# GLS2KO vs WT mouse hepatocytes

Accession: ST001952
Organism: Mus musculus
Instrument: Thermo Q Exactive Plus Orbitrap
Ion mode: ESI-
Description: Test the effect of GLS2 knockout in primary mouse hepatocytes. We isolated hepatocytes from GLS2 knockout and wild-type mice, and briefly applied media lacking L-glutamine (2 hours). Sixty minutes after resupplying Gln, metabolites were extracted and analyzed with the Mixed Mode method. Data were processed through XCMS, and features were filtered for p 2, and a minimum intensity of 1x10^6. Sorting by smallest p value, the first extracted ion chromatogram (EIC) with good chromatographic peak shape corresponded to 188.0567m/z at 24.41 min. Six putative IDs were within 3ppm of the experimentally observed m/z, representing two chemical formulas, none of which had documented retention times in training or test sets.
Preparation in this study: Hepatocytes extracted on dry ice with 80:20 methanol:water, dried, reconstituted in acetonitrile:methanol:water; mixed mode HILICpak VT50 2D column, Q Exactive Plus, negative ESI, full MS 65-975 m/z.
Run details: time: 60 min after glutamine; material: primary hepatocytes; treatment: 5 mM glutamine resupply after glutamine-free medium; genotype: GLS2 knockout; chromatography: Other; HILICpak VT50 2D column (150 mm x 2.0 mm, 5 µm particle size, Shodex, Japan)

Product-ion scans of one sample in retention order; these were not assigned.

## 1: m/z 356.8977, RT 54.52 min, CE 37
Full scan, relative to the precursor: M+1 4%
strong (>30%): 126.9053

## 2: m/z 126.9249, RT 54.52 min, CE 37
strong (>30%): 126.9053
weak (<5%): 127.0516

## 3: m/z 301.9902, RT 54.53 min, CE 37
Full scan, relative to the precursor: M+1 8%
strong (>30%): 126.9053
weak (<5%): 102.0563

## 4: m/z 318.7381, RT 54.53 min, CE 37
strong (>30%): 318.7384
medium (5-30%): 314.0294 126.9055 84.9694

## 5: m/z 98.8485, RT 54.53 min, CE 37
strong (>30%): 82.9544

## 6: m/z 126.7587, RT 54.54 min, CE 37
strong (>30%): 126.9053

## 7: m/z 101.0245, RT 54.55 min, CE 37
strong (>30%): 84.9513

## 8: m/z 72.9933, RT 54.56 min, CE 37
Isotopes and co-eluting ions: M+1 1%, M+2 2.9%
strong (>30%): 72.9932
medium (5-30%): 66.7254

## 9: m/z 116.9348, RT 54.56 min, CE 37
strong (>30%): 116.9350
medium (5-30%): 110.2422 73.0297

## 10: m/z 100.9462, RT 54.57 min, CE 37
strong (>30%): 100.9463
weak (<5%): 84.9514

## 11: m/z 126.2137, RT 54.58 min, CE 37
strong (>30%): 126.2174 110.8368 106.2173 73.4102 60.4453 58.9269
medium (5-30%): 60.5369 57.0174

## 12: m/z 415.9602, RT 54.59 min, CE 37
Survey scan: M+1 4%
strong (>30%): 126.9052
weak (<5%): 247.4464 100.4050 56.1286

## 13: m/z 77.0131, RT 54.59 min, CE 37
strong (>30%): 77.0133
medium (5-30%): 77.0043

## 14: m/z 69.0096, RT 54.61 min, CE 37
strong (>30%): 69.0097 57.0537

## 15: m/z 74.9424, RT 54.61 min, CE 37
strong (>30%): 72.9932
medium (5-30%): 74.9448 74.9407

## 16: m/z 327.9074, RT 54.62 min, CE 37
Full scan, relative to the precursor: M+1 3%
strong (>30%): 126.9054

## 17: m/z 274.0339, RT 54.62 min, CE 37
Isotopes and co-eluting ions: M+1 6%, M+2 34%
strong (>30%): 98.9496
medium (5-30%): 187.8449 129.6986 125.4783 99.4496 72.4283 71.6228 70.5897

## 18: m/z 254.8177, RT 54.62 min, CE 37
strong (>30%): 126.9054
medium (5-30%): 254.8189
weak (<5%): 223.4606 144.5196 78.7077 76.6591 68.5114

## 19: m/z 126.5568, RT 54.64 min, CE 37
strong (>30%): 126.9053

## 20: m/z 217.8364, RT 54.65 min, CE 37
strong (>30%): 217.8365 126.9054
medium (5-30%): 71.3115
weak (<5%): 179.3687 101.6638 95.7792 90.3711 74.2189 64.8313

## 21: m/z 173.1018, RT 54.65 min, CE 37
strong (>30%): 173.1019 123.0487 94.7335 88.0994 50.7481

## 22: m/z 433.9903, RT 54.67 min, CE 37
strong (>30%): 126.9054
medium (5-30%): 377.2919 251.1947 123.5511 63.6096 58.4498 51.2478
weak (<5%): 125.7828

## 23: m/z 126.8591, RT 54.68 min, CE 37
strong (>30%): 126.9054

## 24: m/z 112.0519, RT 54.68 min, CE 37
strong (>30%): 112.0520 72.4164
medium (5-30%): 51.7492

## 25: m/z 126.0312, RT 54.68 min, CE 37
strong (>30%): 126.0311 93.1561 91.2816 76.4250 68.6256 68.1880 60.0500 56.2107 50.9176

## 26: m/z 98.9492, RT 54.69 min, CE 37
strong (>30%): 98.9493
weak (<5%): 82.9544

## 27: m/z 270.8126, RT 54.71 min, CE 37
strong (>30%): 126.9053
weak (<5%): 270.8123

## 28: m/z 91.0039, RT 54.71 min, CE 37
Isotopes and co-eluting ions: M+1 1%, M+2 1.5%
strong (>30%): 87.6602 75.6037 72.3765 66.9120 52.5255

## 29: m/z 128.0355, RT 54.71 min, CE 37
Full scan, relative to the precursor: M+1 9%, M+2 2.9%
strong (>30%): 128.0358
medium (5-30%): 89.8704 68.6463 63.6204 51.6732

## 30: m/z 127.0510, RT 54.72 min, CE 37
strong (>30%): 126.9053
